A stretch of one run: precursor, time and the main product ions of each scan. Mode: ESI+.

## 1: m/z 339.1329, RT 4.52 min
            peak_mz  Relative intensity
            169.057                  23
            182.070                   2
            206.070                   2
            207.070                   6
            208.084                   2
            209.086                   9
            210.093                   9
            218.073                   2
            220.084                   3
            221.086                   3
            230.076                   3
            232.090                   3
            233.086                   6
            234.098                   3
            239.083                   2
            243.087                   2
            245.091                   4
            246.097                   4
            247.098                   3
            256.089                   3
            257.089                   2
            258.095                   3
            260.110                   6
            261.121                   3
            271.106                   3
            273.113                   4
            274.127                   3
            276.150                   4
            286.132                   2
            287.131                   4
            288.133                   7
            301.146                   4
            303.158                  54
            304.160                  11
            337.144                   5
            339.130                 100

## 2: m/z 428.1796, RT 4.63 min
            peak_mz  Relative intensity
            182.075                   7
            194.075                   5
            196.089                   4
            206.073                   6
            219.076                   5
            220.085                   4
            222.105                   8
            232.093                   6
            234.106                  13
            235.108                   4
            247.110                   7
            248.119                   7
            250.125                   4
            255.115                  13
            261.123                   5
            262.131                   5
            276.147                  22
            278.151                  10
            293.142                   6
            303.156                   5
            312.121                  16
            313.127                   4
            314.122                   5
            316.121                   4
            356.166                   5
            373.193                   7
            374.174                   5
            390.219                   8
            391.221                   5
            407.186                   5
            409.166                   5
            410.160                   6
            411.158                   8
            425.177                   5
            426.194                 100
            428.186                  60

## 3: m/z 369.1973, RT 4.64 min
            peak_mz  Relative intensity
            287.124                   4
            290.123                   5
            305.139                   5
            323.109                   7
            324.125                   5
            337.145                   4
            339.154                  59
            340.158                  17
            351.091                   5
            352.164                   8
            354.177                 100
            355.182                  26
            356.186                   5
            367.181                   5
            369.198                  84

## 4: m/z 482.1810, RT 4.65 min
            peak_mz  Relative intensity
            236.108                   7
            248.117                   5
            250.134                   9
            252.117                   4
            256.108                   4
            260.117                   4
            262.106                   4
            264.116                   7
            277.120                   4
            278.129                  13
            279.134                   5
            280.111                  12
            281.114                   5
            282.122                  17
            283.124                   4
            290.128                   6
            292.116                   4
            294.123                   5
            295.129                   8
            296.136                  12
            307.128                   4
            340.174                   5
            358.185                  17
            359.187                   4
            361.170                   4
            376.192                  30
            377.194                   8
            383.176                   4
            394.159                  44
            395.161                  10
            396.156                  13
            412.169                 100
            413.171                  23
            414.166                  30
            415.168                   4
            482.181                  27

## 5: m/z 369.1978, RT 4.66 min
            peak_mz  Relative intensity
            290.095                   4
            310.112                   3
            324.136                   6
            337.138                   4
            339.155                  74
            340.161                  15
            341.166                   4
            352.161                   5
            354.177                 100
            355.179                  35
            356.185                   3
            367.182                   5
            369.198                  84

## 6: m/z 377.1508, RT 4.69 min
            peak_mz  Relative intensity
            210.072                   5
            219.093                   6
            220.083                   6
            222.063                   5
            226.136                  11
            232.092                   6
            233.099                   5
            235.099                   6
            245.095                   6
            246.104                  12
            247.114                   6
            260.109                   6
            262.133                   5
            263.130                   9
            272.111                   5
            273.110                   6
            274.099                  22
            276.116                   8
            286.129                   5
            288.111                   8
            292.142                   6
            294.097                   6
            299.093                   5
            325.156                   6
            329.139                   8
            330.195                   5
            344.161                   5
            345.088                   6
            347.138                   5
            357.102                   6
            358.173                   5
            359.082                   5
            360.120                   6
            360.197                   5
            375.143                   8
            377.152                 100

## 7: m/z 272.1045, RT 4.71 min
            peak_mz  Relative intensity
            149.967                  29
            182.071                  23
            190.045                  32
            191.002                  31
            202.013                  26
            204.057                  27
            217.099                  22
            219.062                  41
            220.002                  23
            223.982                  23
            225.103                  29
            232.062                  26
            233.099                  22
            235.069                  27
            236.018                  39
            240.076                  36
            241.108                  35
            242.079                  39
            244.994                  23
            247.064                  26
            248.131                  34
            250.096                  31
            257.064                  25
            266.991                  23
            269.082                  22
            272.106                 100

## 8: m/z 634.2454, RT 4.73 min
            peak_mz  Relative intensity
            184.070                  20
            185.072                   4
            211.072                   5
            250.136                   6
            251.142                   4
            275.132                   7
            296.098                   4
            309.177                   4
            312.112                   5
            318.112                   4
            335.159                   4
            344.207                   9
            353.170                   6
            356.161                   4
            371.170                   3
            380.182                  32
            381.178                   5
            382.178                   8
            463.123                  11
            464.134                   4
            465.130                   5
            479.125                   6
            531.186                  12
            532.185                   8
            533.186                  14
            547.188                   3
            552.202                   3
            575.178                   8
            576.186                   4
            577.187                   4
            590.256                 100
            591.261                  42
            592.254                  48
            593.259                   9
            632.292                   4
            634.241                  20

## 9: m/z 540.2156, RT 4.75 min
            peak_mz  Relative intensity
            210.072                   4
            248.117                   4
            263.107                   4
            272.111                   6
            276.144                   6
            278.149                   4
            285.120                   6
            298.131                   5
            300.111                   6
            302.125                   5
            306.098                   5
            314.135                  11
            326.122                  10
            328.167                   8
            334.071                   4
            341.143                   4
            345.167                   4
            353.133                   5
            356.171                  30
            357.167                   5
            362.121                   4
            366.148                   4
            369.156                   5
            377.116                   5
            383.174                  10
            392.139                  33
            393.146                   6
            394.138                  17
            395.131                   7
            410.148                   5
            415.119                   9
            503.210                   4
            504.188                   4
            537.230                   5
            538.229                  10
            540.214                 100

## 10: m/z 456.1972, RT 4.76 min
            peak_mz  Relative intensity
            182.074                   4
            196.086                   4
            197.007                   5
            206.072                   6
            220.088                   9
            232.080                   4
            233.096                   8
            234.099                   8
            260.115                   5
            261.125                   8
            262.138                   5
            270.119                   5
            272.102                   5
            274.132                   4
            276.149                  17
            286.124                   5
            311.100                   6
            312.121                  14
            314.132                  13
            319.145                   7
            321.143                   4
            329.144                   6
            331.163                   5
            362.129                   6
            366.111                   5
            367.138                   5
            374.166                   6
            388.126                   4
            392.143                   6
            414.222                   5
            420.226                   6
            441.166                   9
            444.151                   4
            453.191                   6
            454.189                   6
            456.200                 100

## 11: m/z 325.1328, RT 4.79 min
            peak_mz  Relative intensity
            197.051                   7
            201.081                   6
            202.040                   7
            209.096                   9
            212.080                  15
            215.059                   7
            224.085                   6
            225.061                   8
            231.069                   6
            234.102                   6
            237.126                   6
            237.863                   6
            239.044                   8
            239.106                   6
            241.070                  23
            246.063                   6
            254.840                   6
            263.860                   7
            264.147                  16
            267.140                   8
            268.065                   6
            272.126                   8
            276.142                   8
            282.159                  64
            283.885                   6
            285.062                   8
            289.085                   8
            295.122                   6
            298.142                   6
            299.184                  25
            300.188                  14
            301.121                   8
            303.160                   6
            304.121                   6
            322.186                   6
            325.131                 100

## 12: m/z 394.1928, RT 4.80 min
            peak_mz  Relative intensity
            170.078                  11
            194.070                   8
            207.089                   7
            210.091                   7
            233.084                   7
            234.089                   7
            245.101                   7
            248.115                  10
            249.125                   7
            257.077                  21
            258.082                  10
            260.117                   7
            263.135                  10
            266.124                   9
            275.132                   7
            278.166                  30
            279.170                  14
            280.109                  11
            283.065                   7
            293.114                  10
            299.144                   7
            318.108                  10
            321.159                   7
            328.170                   8
            331.154                   9
            333.024                   7
            337.154                   7
            338.163                   7
            339.123                  11
            344.140                   7
            347.188                   8
            357.127                   7
            359.145                  23
            360.156                   8
            392.215                  17
            394.197                 100

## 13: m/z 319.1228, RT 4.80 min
            peak_mz  Relative intensity
            143.069                  37
            145.089                  35
            173.092                  33
            184.064                  59
            190.036                  30
            195.043                  43
            206.077                  62
            211.852                  35
            212.032                  50
            221.086                  41
            229.048                  32
            231.166                  41
            234.083                  44
            236.150                  32
            237.077                  40
            241.168                  33
            246.075                  32
            252.151                  34
            253.042                  39
            256.002                  34
            261.094                  37
            262.799                  39
            265.051                  38
            266.075                  37
            268.252                  45
            269.047                  41
            274.121                  32
            276.145                  77
            287.134                  62
            289.124                  76
            292.162                  37
            301.135                  48
            302.142                  38
            304.126                  33
            305.065                  33
            317.176                 100

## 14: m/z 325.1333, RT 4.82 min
            peak_mz  Relative intensity
            158.072                   6
            168.072                   6
            186.041                   8
            186.111                   7
            193.027                   5
            196.024                   7
            211.982                   6
            215.056                  12
            220.097                   6
            221.100                   8
            227.872                   6
            234.096                   8
            235.114                   6
            236.086                   6
            238.110                   7
            238.997                   6
            239.113                   6
            242.926                   9
            253.866                   7
            254.891                   6
            259.026                   5
            262.210                   5
            264.145                  17
            265.119                   7
            267.136                   9
            269.088                   6
            274.142                   8
            278.090                   6
            282.157                  62
            282.909                   6
            283.169                   9
            290.135                   6
            293.842                   7
            299.182                   7
            315.058                   5
            325.132                 100

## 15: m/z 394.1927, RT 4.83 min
            peak_mz  Relative intensity
            168.057                   5
            182.078                   5
            184.099                   5
            208.097                   9
            209.098                   6
            210.100                   7
            222.103                  13
            234.094                   8
            235.098                   6
            246.102                   8
            257.074                  11
            258.099                   7
            260.117                   6
            261.118                   6
            262.097                   8
            263.133                   5
            273.123                   7
            278.164                  33
            279.164                   5
            280.111                   6
            285.079                   4
            286.090                   5
            290.121                   4
            294.120                   5
            295.127                  11
            305.114                   5
            341.153                   7
            344.134                   7
            346.181                   8
            348.169                   5
            359.153                   4
            360.150                   6
            374.176                   8
            391.203                   5
            392.212                  10
            394.196                 100

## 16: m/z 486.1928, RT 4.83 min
            peak_mz  Relative intensity
            210.068                  10
            234.101                  12
            236.119                   8
            269.083                   7
            272.083                   8
            278.130                   7
            279.130                   7
            280.095                   8
            281.108                   8
            282.120                  11
            292.134                   8
            296.126                  11
            302.112                   8
            311.140                   7
            327.170                   7
            328.127                   7
            335.109                  18
            357.137                  11
            394.154                  14
            410.148                  10
            413.172                  14
            414.167                  14
            422.184                   7
            423.170                   7
            425.197                  20
            426.132                  10
            427.193                  11
            439.174                  10
            441.176                   9
            442.166                  10
            452.126                   7
            454.151                  11
            469.180                   9
            483.165                  12
            484.211                  11
            486.193                 100

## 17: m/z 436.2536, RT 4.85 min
            peak_mz  Relative intensity
            208.088                   6
            278.163                  19
            279.168                   7
            281.090                  10
            284.103                   7
            285.111                   7
            288.115                   7
            296.118                  21
            297.121                   9
            299.128                   7
            300.129                   7
            305.163                   6
            311.136                   9
            319.044                   8
            324.103                   6
            325.115                  20
            326.141                   9
            327.149                   9
            339.137                  12
            340.139                 100
            341.140                  29
            342.138                   7
            343.115                  31
            344.119                   6
            354.153                  15
            355.159                  17
            356.155                  10
            357.134                   7
            385.153                  24
            386.158                   7
            390.127                  13
            392.129                   6
            393.101                  10
            399.170                  12
            400.174                   7
            436.256                  98

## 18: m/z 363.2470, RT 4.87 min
            peak_mz  Relative intensity
            206.076                   8
            209.094                   7
            210.104                   9
            220.095                  16
            222.104                   9
            224.117                   6
            234.102                   7
            235.111                   9
            236.117                  17
            248.120                  17
            250.135                  26
            252.149                  14
            261.126                   8
            262.133                  37
            263.141                  11
            264.151                  14
            265.128                  21
            276.151                  13
            277.160                   8
            278.162                  34
            279.162                  13
            280.142                  27
            290.167                   7
            295.188                  11
            297.167                   8
            300.099                   7
            304.182                   7
            316.117                  11
            318.115                  10
            333.142                   8
            335.134                   6
            346.221                 100
            347.220                  23
            360.165                   8
            361.167                  24
            363.250                  27

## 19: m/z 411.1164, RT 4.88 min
            peak_mz  Relative intensity
            220.058                   9
            226.137                  50
            227.137                   6
            234.095                   8
            236.079                   6
            246.097                  10
            260.123                   8
            263.111                  13
            272.085                  11
            274.096                  37
            275.108                  13
            276.132                   7
            278.131                  11
            288.111                   7
            290.125                  10
            308.056                  10
            310.071                  62
            311.079                   9
            312.079                  12
            316.143                   7
            325.079                 100
            326.084                  19
            327.086                  44
            328.093                  25
            329.101                  10
            335.122                   6
            342.123                   7
            358.179                   7
            375.135                  84
            376.138                  28
            394.154                   8
            396.167                  12
            408.202                   9
            409.167                   7
            409.215                   7
            411.116                  13

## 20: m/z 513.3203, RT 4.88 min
            peak_mz  Relative intensity
            246.096                  21
            263.109                  18
            276.143                  43
            290.126                  29
            307.196                  20
            312.118                  21
            315.117                  23
            323.148                  21
            329.151                  20
            339.220                 100
            340.232                  17
            357.143                  30
            359.110                  19
            364.282                  19
            391.106                  35
            409.102                  39
            426.151                  22
            429.160                  21
            433.653                  18
            450.136                  20
            454.268                  31
            455.283                  28
            459.185                  20
            462.158                  18
            467.136                  18
            473.167                  22
            477.149                  25
            481.162                  19
            485.272                  19
            492.227                  18
            493.242                  25
            496.203                  21
            500.165                  63
            501.161                  23
            510.217                  34
            511.178                  31

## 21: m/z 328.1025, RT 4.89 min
            peak_mz  Relative intensity
            163.035                  15
            171.094                  15
            194.074                  14
            210.078                  13
            214.095                  14
            216.114                  13
            219.095                  13
            226.103                  16
            227.103                  13
            231.049                  17
            233.069                  14
            236.111                  15
            240.122                  18
            245.094                  17
            248.057                  14
            249.114                  14
            254.036                  14
            254.133                  27
            255.064                  23
            257.074                  14
            258.104                  19
            260.091                  21
            262.985                  14
            264.150                  50
            267.143                  14
            271.100                  19
            276.151                  16
            282.158                 100
            283.171                  37
            298.052                  46
            299.176                  26
            300.194                  16
            302.128                  15
            310.110                  14
            313.081                  24
            325.122                  17

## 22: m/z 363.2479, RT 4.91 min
            peak_mz  Relative intensity
            194.075                   6
            196.087                   6
            208.090                  12
            222.103                   6
            226.125                  10
            234.102                  11
            235.111                   6
            236.121                  13
            247.111                   6
            248.117                  14
            249.127                  13
            250.133                  34
            251.136                   6
            252.150                  14
            260.121                   7
            262.136                  49
            263.138                  17
            264.147                  12
            265.143                  10
            274.131                   6
            276.153                  13
            277.155                  20
            278.162                  32
            279.164                  14
            280.145                  17
            288.142                  10
            290.166                  10
            295.189                   8
            296.198                   5
            316.126                  10
            331.195                   7
            333.135                   6
            335.133                   8
            346.223                 100
            347.229                  23
            363.246                  26

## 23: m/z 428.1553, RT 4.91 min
            peak_mz  Relative intensity
            169.059                   3
            182.081                   3
            195.080                   4
            196.090                   3
            206.080                   3
            207.084                   3
            217.015                   3
            219.080                   3
            220.089                   4
            221.087                   3
            223.111                   3
            232.085                   4
            233.094                   4
            234.099                   3
            246.107                   6
            247.114                   3
            251.110                   3
            257.076                  17
            258.079                   7
            261.126                   4
            262.136                   4
            263.135                   4
            276.150                  26
            277.152                   5
            288.112                   4
            291.116                   4
            312.120                  12
            314.116                   5
            347.147                   3
            392.180                  14
            393.179                   4
            399.157                   3
            410.143                   3
            411.154                   4
            425.199                   4
            428.156                 100

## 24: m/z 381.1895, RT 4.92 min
            peak_mz  Relative intensity
            182.081                   2
            196.095                   2
            207.085                   2
            208.091                   2
            220.068                   2
            246.109                   3
            248.128                   1
            258.110                   2
            261.124                   2
            268.848                   2
            278.155                   2
            286.128                   2
            294.826                   1
            297.079                   1
            299.097                   3
            300.105                   3
            306.164                   2
            312.140                   3
            316.145                   2
            327.123                   2
            328.150                   2
            342.154                   2
            343.149                   4
            344.160                   2
            345.116                   2
            347.150                   2
            349.107                   3
            355.116                   2
            362.148                   2
            363.146                   2
            373.725                   1
            378.126                  11
            378.254                  22
            379.139                   3
            379.260                   9
            381.191                 100

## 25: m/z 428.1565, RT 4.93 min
            peak_mz  Relative intensity
            181.066                   3
            182.073                  11
            206.073                   4
            218.068                   4
            220.090                   4
            221.096                   4
            223.109                   3
            232.091                   7
            233.097                   5
            234.104                  11
            246.103                   7
            247.100                   3
            248.121                   4
            257.077                  30
            258.076                   5
            261.128                   5
            262.133                   5
            274.109                   4
            276.150                  31
            277.145                   4
            278.161                   5
            285.091                   3
            296.117                   4
            297.103                   4
            299.095                   3
            311.113                   4
            312.124                  15
            313.127                   5
            314.121                   5
            365.102                   4
            368.142                   3
            392.178                  18
            393.176                   8
            425.197                   4
            426.184                   3
            428.157                 100

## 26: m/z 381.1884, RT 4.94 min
            peak_mz  Relative intensity
            182.080                  10
            208.085                   6
            219.086                   6
            222.081                   9
            232.087                   9
            234.096                  12
            246.103                   7
            248.083                   7
            252.102                   9
            268.054                   8
            270.048                   7
            276.151                  25
            278.159                  19
            285.115                  12
            288.815                   7
            292.140                   9
            293.154                   8
            299.105                   8
            300.104                  14
            313.106                  11
            316.144                   8
            319.152                   8
            325.161                   7
            327.128                   6
            328.139                  18
            330.150                   8
            342.156                  13
            343.145                  35
            344.149                  10
            348.118                   6
            361.211                   9
            378.129                  45
            378.256                 100
            379.137                  22
            379.257                  42
            381.186                  87

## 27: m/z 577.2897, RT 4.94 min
            peak_mz  Relative intensity
            170.042                   4
            171.069                   3
            210.097                   3
            234.102                   3
            250.140                   4
            253.109                   3
            255.110                   7
            276.144                   4
            278.160                  11
            283.104                 100
            284.108                  18
            293.104                   4
            307.113                   3
            310.094                   3
            314.129                   4
            315.164                   4
            327.119                   4
            345.146                   3
            352.118                   3
            358.181                   4
            365.452                   3
            366.144                   4
            367.143                   3
            387.205                   4
            398.156                   4
            405.138                   5
            410.160                   3
            412.167                   5
            463.955                   3
            464.206                   7
            465.217                   5
            560.282                   4
            574.233                   4
            577.291                  94

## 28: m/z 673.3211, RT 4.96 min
            peak_mz  Relative intensity
            177.069                  21
            191.128                  13
            196.088                  13
            207.078                  21
            234.100                  22
            264.082                  12
            266.137                  15
            276.154                  17
            283.129                 100
            284.134                  20
            313.142                  18
            316.138                  14
            321.145                  14
            322.072                  12
            344.105                  13
            356.164                  13
            363.244                  22
            364.244                  18
            367.136                  13
            387.137                  13
            412.184                  16
            423.242                  17
            445.164                  16
            478.174                  13
            479.665                  13
            500.154                  13
            510.505                  13
            521.685                  13
            605.680                  16
            608.549                  13
            628.206                  13
            646.488                  18
            669.332                  15
            670.337                  29
            671.295                  48
            673.321                  24

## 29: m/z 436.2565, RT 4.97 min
            peak_mz  Relative intensity
            184.090                   3
            194.078                   5
            197.098                   3
            209.093                   3
            222.106                   5
            234.096                   4
            248.114                   3
            262.121                   3
            263.136                   3
            264.117                   4
            273.098                   3
            276.141                   4
            278.162                  19
            279.166                   5
            295.190                   5
            296.117                   4
            300.139                   3
            305.172                   5
            306.167                   4
            315.118                   3
            326.159                   6
            337.077                   3
            340.139                  11
            341.130                   3
            343.119                   3
            350.136                   3
            356.156                   3
            377.123                   3
            383.179                   3
            391.122                   3
            395.116                   3
            417.180                  15
            418.188                   5
            433.197                   4
            434.194                  12
            436.255                 100

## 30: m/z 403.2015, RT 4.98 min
            peak_mz  Relative intensity
            246.104                  31
            258.102                  26
            260.117                  33
            261.123                  23
            262.131                  24
            270.103                  27
            272.117                  47
            276.141                  21
            284.122                  22
            288.118                  29
            289.127                  20
            290.124                  21
            298.097                  27
            300.144                  46
            301.140                  21
            302.128                  21
            305.137                  37
            307.119                  24
            310.134                  25
            315.162                  35
            328.144                 100
            329.143                  22
            330.186                  57
            333.131                  24
            335.145                  31
            340.172                  23
            341.152                  28
            342.152                  24
            343.158                  36
            344.165                  20
            356.166                  31
            358.183                  75
            359.187                  23
            385.193                  73
            388.177                  24
            403.203                  83

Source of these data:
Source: Cyanobacteria
Instrument: microTOF LC
Preparation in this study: Crude extracts and 75% and 100% MeOH fractions after C8 chromatography; analysed by LC-MS on a microTOF LC instrument.
Study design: Extracts of freshwater cyanobacteria strains from a culture collection were profiled by LC-MS. Crude extracts and selected fractions (75% and 100% MeOH) after C8 chromatography were analysed. No explicit comparison is designed.
This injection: setting: freshwater; material: culture extract; method: microTOF LC
Project: Freshwater Cyanobacteria Crudes and Fractions University of Hawaii at Manoa
